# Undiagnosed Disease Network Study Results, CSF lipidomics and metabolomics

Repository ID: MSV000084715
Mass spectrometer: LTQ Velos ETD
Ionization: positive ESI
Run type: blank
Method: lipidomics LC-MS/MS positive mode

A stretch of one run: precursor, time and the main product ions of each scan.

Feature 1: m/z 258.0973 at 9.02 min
81.0159 13;
90.0593 16;
106.1354 17;
145.1746 8;
155.1770 9;
178.1647 13;
186.1470 28;
201.1594 24;
215.1746 22;
219.1076 9;
230.2816 18;
240.1642 48;
241.1825 100;
248.1977 12

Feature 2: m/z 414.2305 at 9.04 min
255.2374 11;
282.1551 11;
301.1426 33;
346.1293 9;
353.2582 9;
354.3027 13;
356.2298 10;
357.0889 100;
371.1230 13;
377.9222 10;
395.3809 21;
396.3228 47;
397.3250 54;
406.0041 9

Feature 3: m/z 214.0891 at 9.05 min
114.1176 12;
142.0102 10;
143.0486 11;
152.1631 42;
154.1724 25;
155.1378 29;
157.0994 18;
158.1039 50;
166.1943 22;
170.1007 16;
171.1083 18;
186.2021 7;
196.1315 100;
197.2137 77

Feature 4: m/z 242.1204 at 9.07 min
137.1814 9;
142.1877 9;
156.1171 25;
182.1577 100;
183.2125 32;
184.2307 15;
196.1495 6;
197.8719 8;
200.2159 37;
201.1583 7;
212.1060 5;
214.0946 6;
224.1189 48

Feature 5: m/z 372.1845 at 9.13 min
186.0725 12;
187.2284 4;
227.0737 2;
240.2832 2;
256.8905 2;
269.3359 3;
283.3381 5;
313.2168 3;
330.1639 5;
353.3083 4;
354.1884 11;
355.2217 8;
356.0928 4;
372.1812 100

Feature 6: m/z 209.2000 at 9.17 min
139.1411 12;
149.0162 84;
153.0957 9;
166.9442 49;
182.2250 25;
191.0077 100

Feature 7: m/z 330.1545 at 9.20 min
145.1262 6;
186.0414 37;
207.1704 3;
237.2576 3;
258.0915 6;
268.2952 6;
270.0800 13;
271.9939 2;
288.2456 4;
311.1826 2;
312.1545 8;
313.2313 4;
330.1520 100

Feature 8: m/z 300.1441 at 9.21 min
106.0737 5;
124.1317 6;
164.1328 4;
167.9977 7;
182.0063 4;
215.1949 9;
225.2646 4;
226.2120 6;
239.9866 17;
242.0066 6;
282.2068 100;
283.1920 60

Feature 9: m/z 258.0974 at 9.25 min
144.9807 15;
167.1523 8;
184.0097 7;
186.0659 22;
190.1196 6;
197.7715 14;
202.1489 8;
212.2570 8;
214.0899 18;
216.2763 15;
218.0910 14;
239.0803 13;
240.0824 55;
241.2473 100

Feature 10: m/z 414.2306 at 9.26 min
299.0535 8;
301.2223 31;
345.7985 8;
355.2508 8;
356.2239 13;
357.1154 100;
372.3163 7;
373.0674 7;
377.6849 10;
383.2175 15;
395.2243 30;
396.1775 42;
397.2220 54;
405.8680 26

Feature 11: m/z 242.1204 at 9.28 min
125.0954 11;
154.1680 11;
160.1494 6;
168.1032 5;
174.0426 6;
182.0467 100;
183.1300 54;
195.2010 9;
198.1603 6;
199.0098 5;
200.1005 44;
212.0746 12;
224.1026 61;
225.0677 33

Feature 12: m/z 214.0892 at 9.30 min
87.9275 14;
114.0874 12;
120.9984 13;
128.1006 20;
154.0794 66;
157.1096 21;
168.1953 11;
172.1405 46;
173.2215 36;
179.1666 50;
185.1235 18;
195.1899 12;
196.1829 82;
197.1264 100

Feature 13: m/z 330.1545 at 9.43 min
73.0744 20;
185.0840 7;
186.1183 100;
207.1175 23;
237.2721 18;
254.0543 8;
256.2609 7;
258.2034 16;
268.3318 44;
270.2956 34;
311.2449 24;
312.2717 35;
313.2604 7;
321.8351 8

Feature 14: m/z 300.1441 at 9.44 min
93.1241 9;
100.0908 5;
168.1912 15;
175.1745 8;
180.9931 9;
186.2118 5;
201.2417 8;
208.1888 15;
240.0614 12;
242.2254 6;
243.1758 8;
256.1083 7;
282.2739 80;
283.1767 100

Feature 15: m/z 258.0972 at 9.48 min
103.0597 7;
109.1171 27;
169.1481 10;
182.9836 8;
186.0368 35;
198.1773 10;
201.2110 19;
215.8773 12;
216.9746 16;
223.1187 18;
225.8586 12;
227.9204 10;
240.1127 62;
241.1902 100

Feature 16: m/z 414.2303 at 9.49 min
282.1628 4;
296.7467 4;
301.2206 23;
302.1222 6;
333.9710 4;
357.0862 100;
371.1038 7;
379.3195 7;
383.3555 9;
384.3162 5;
396.3120 39;
397.3042 35;
404.8691 9;
405.9304 8

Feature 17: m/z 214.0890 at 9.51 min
88.0865 19;
112.0107 16;
118.8997 8;
120.1462 24;
128.1662 19;
137.9232 17;
140.9229 33;
158.0663 77;
171.1380 20;
172.1733 19;
173.1069 15;
195.1809 6;
196.0911 85;
197.0979 100

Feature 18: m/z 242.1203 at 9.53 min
81.0168 5;
109.0622 19;
127.0722 10;
156.1217 10;
164.2014 5;
168.1416 17;
170.0580 6;
171.0356 7;
182.1996 100;
183.1250 31;
198.1660 6;
200.2290 13;
224.1744 59;
225.1641 32

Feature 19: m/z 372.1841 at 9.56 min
159.0137 19;
186.0224 76;
187.1895 39;
228.1231 11;
260.0922 15;
304.2701 19;
312.8229 19;
313.9370 26;
315.1398 20;
335.9755 24;
353.2806 27;
354.2585 100;
355.3326 65;
356.1013 15

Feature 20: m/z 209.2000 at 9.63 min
139.0812 12;
149.0202 78;
166.9585 42;
191.1209 100

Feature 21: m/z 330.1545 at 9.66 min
145.1554 33;
186.1181 100;
197.1651 5;
207.1219 5;
216.1279 10;
238.1864 5;
256.2884 7;
258.1796 18;
269.7188 17;
272.2055 11;
274.2451 4;
312.3206 27;
313.2391 17

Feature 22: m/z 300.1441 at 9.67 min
113.1074 22;
167.9087 13;
180.0436 11;
202.1224 5;
206.0446 15;
232.2907 11;
242.9234 29;
249.1552 25;
253.1605 5;
254.1938 20;
258.3132 17;
282.1683 64;
283.1884 100;
283.9433 5

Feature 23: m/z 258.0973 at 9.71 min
69.0534 12;
125.1598 22;
186.1859 26;
198.2190 26;
200.1277 13;
201.0790 36;
212.2359 30;
213.2053 30;
215.2158 89;
222.2162 11;
238.2963 20;
239.2260 15;
240.1780 96;
241.2244 100

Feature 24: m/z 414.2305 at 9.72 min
282.1079 10;
301.2294 24;
302.1377 18;
328.9332 8;
353.2710 10;
355.2193 11;
356.2176 16;
357.1631 100;
383.3477 11;
384.3544 8;
395.4709 26;
396.4009 53;
397.2359 54;
405.9864 21

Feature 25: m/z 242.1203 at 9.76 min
106.0132 4;
156.1639 30;
165.1605 5;
182.0751 100;
183.1574 29;
198.1029 9;
200.1109 14;
206.2237 16;
212.1998 4;
214.1396 7;
224.1968 68;
225.0794 12

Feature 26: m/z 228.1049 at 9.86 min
109.0500 11;
112.1294 5;
137.0231 4;
140.0565 4;
141.1147 14;
168.0597 16;
170.1557 8;
175.2049 31;
186.0815 9;
187.0263 7;
193.1341 100;
210.1532 39;
211.1544 91

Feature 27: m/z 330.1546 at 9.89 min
73.0748 14;
145.1398 27;
166.1989 4;
186.0528 100;
206.0675 4;
207.2054 5;
256.3044 7;
258.1597 23;
269.3261 10;
270.3016 28;
272.2264 13;
312.2314 31;
313.2394 8

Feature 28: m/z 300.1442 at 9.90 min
149.1275 8;
161.1809 12;
168.1612 19;
199.9734 11;
212.1276 7;
227.9551 7;
237.2400 7;
240.0612 29;
243.1753 18;
282.2926 44;
283.2292 100

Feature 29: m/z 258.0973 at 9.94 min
90.1215 12;
100.0300 15;
104.0152 12;
105.9996 9;
109.0959 9;
168.1632 7;
201.0051 13;
210.2534 8;
223.1127 21;
225.2618 10;
230.1049 14;
239.2684 12;
240.2142 53;
241.1469 100

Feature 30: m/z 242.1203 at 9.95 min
70.8979 7;
142.8423 5;
145.0244 5;
150.0696 7;
152.1617 10;
154.1186 14;
170.0736 5;
180.9528 10;
182.1526 100;
183.1484 74;
196.2090 25;
207.0101 9;
224.0680 69;
225.2318 22
